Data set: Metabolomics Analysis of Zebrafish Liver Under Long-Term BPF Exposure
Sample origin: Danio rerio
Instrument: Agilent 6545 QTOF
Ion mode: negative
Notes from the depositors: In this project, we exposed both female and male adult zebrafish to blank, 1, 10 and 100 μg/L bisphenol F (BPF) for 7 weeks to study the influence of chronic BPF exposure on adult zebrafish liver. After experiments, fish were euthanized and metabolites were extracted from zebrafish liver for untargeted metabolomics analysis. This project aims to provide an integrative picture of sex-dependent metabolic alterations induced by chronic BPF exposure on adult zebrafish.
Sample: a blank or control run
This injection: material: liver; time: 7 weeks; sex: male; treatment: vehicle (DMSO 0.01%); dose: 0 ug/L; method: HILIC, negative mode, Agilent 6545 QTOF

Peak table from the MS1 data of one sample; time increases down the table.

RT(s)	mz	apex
26	85.0	2.7e2
27	957.0	2.5e2
49	335.9	2.6e2
85	293.0	2.6e2
101	762.5	2.6e2
108	139.0	2.7e2
123	173.0	2.5e2
135	265.1	2.7e2
141	125.9	2.4e2
168	966.0	2.6e2
186	210.9	2.5e2
209	284.3	2.5e2
210	470.0	2.6e2
211	141.0	2.4e2
216	140.1	2.5e2
253	485.1	2.4e2
256	191.0	2.6e2
279	101.1	2.6e2
289	335.9	2.6e2
310	89.0	2.6e2
320	89.0	2.5e2
342	131.0	2.4e2
354	325.2	2.7e2
356	85.0	2.3e2
415	87.0	2.7e2
423	145.0	2.7e2
457	85.0	2.5e2
480	121.0	2.6e2
511	157.1	2.6e2
555	293.2	2.7e2
610	143.1	2.5e2
628	560.9	2.5e2
670	560.9	2.5e2
671	157.0	2.7e2
685	560.9	2.7e2
690	157.0	2.4e2
743	560.9	2.4e2
890	337.9	2.7e2
913	337.9	2.6e2
1014	183.0	2.6e2
1104	495.0	2.6e2
1271	246.0	2.7e2
1280	265.0	2.7e2
1287	495.0	2.6e2
1335	957.0	2.6e2
1346	325.0	2.6e2
1359	495.0	2.6e2
1369	957.0	2.7e2
1376	129.0	2.4e2
1399	95.0	2.7e2
1418	246.0	2.6e2
